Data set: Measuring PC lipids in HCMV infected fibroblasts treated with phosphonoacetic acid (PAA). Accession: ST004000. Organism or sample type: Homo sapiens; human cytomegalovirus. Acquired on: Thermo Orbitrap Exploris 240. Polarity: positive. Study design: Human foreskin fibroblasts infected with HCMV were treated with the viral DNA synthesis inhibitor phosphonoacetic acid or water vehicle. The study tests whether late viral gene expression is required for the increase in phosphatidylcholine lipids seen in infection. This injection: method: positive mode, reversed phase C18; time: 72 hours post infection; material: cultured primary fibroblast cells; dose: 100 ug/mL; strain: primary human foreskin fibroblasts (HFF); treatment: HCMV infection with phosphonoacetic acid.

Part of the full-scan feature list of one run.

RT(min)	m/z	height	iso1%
13.61	949.8993	6.4e4	-
13.61	908.2568	6.4e4	-
13.62	922.8575	3.8e5	81
13.62	964.9048	2.1e5	60
13.62	778.5539	9.6e4	-
13.62	893.8714	7.3e4	-
13.64	680.7029	7.9e4	-
13.65	1097.0210	1.2e5	-
13.65	570.4573	1.1e5	-
13.65	738.5495	9.2e4	-
13.65	1054.9723	9.1e4	-
13.65	467.4935	7.8e4	-
13.65	550.4098	7.4e4	-
13.67	974.9111	2.1e5	53
13.67	1012.9266	2.0e5	84
13.67	425.4465	1.5e5	-
13.67	694.7187	1.4e5	46
13.67	1059.0019	1.1e5	-
13.67	443.2195	8.2e4	-
13.67	306.2903	7.4e4	-
13.67	207.1855	7.3e4	-
13.69	948.8728	6.1e5	70
13.69	1487.4218	6.0e5	132
13.69	773.6571	4.1e5	53
13.69	828.7590	3.4e5	69
13.69	1147.9599	2.9e5	61
13.69	1492.3771	2.2e5	116
13.69	624.2360	1.1e5	-
13.69	1033.9718	1.0e5	-
13.69	753.5680	9.8e4	-
13.69	468.0051	8.8e4	-
13.69	251.1642	7.7e4	-
13.70	652.6712	3.6e5	-
13.70	1000.9267	1.2e5	-
13.70	210.1853	9.1e4	-
13.70	468.3890	8.5e4	-
13.70	540.4467	8.5e4	-
13.72	496.4204	1.0e5	-
13.72	438.3786	8.5e4	-
13.72	640.6631	8.0e4	-
13.72	651.8660	7.9e4	-
13.72	238.1671	6.3e4	-
13.73	937.8984	2.5e5	-
13.73	1167.3239	1.7e5	88
13.73	614.4833	1.1e5	-
13.73	592.4573	8.7e4	-
13.75	862.8369	6.4e5	68
13.75	783.6986	4.8e5	49
13.75	834.8056	4.1e5	84
13.75	848.8216	3.5e5	59
13.75	936.8954	2.6e5	-
13.75	1020.9872	2.4e5	63
13.75	978.9418	1.1e5	82
13.75	699.2556	1.0e5	-
13.75	806.7584	1.0e5	-
13.75	531.4620	8.9e4	-
13.75	512.4155	8.3e4	-
13.77	799.6725	1.3e5	-
13.77	872.6509	8.1e4	-
13.77	1173.9755	7.3e4	-
13.78	967.8664	1.3e5	-
13.78	211.1936	8.4e4	-
13.78	266.2227	8.2e4	-
13.80	1047.0040	6.1e5	70
13.80	1004.9576	4.7e5	67
13.80	1032.9877	4.5e5	63
13.80	854.7753	3.2e5	49
13.80	1018.9739	2.9e5	64
13.80	724.5338	9.1e4	-
13.80	467.3826	7.3e4	-
13.82	968.8694	1.4e5	-
13.82	1038.9423	9.6e4	-
13.82	610.6249	8.6e4	-
13.83	896.8226	1.2e5	68
13.83	800.5943	1.1e5	-
13.83	379.9164	1.1e5	-
13.83	210.1852	9.7e4	-
13.83	575.1750	9.1e4	-
13.83	300.0722	6.6e4	-
13.85	1030.9734	7.1e5	79
13.85	1059.0046	5.1e5	63
13.85	1044.9896	4.5e5	80
13.85	546.4513	1.3e5	-
13.85	626.2818	1.1e5	-
13.86	993.8816	1.9e5	89
13.86	394.3466	7.8e4	-
13.86	318.2444	7.1e4	-
13.88	804.7594	3.1e5	62
13.88	809.7944	2.3e5	-
13.88	1203.3329	1.4e5	88
13.88	888.8529	1.3e5	-
13.88	846.8056	1.1e5	-
13.88	823.8092	1.0e5	-
13.88	685.4354	9.3e4	-
13.88	431.2377	8.9e4	-
13.88	1205.8315	8.1e4	-
13.88	220.2060	6.4e4	-
13.90	766.7433	3.9e5	77
13.90	808.7904	2.5e5	-
13.90	1071.0050	2.3e5	93
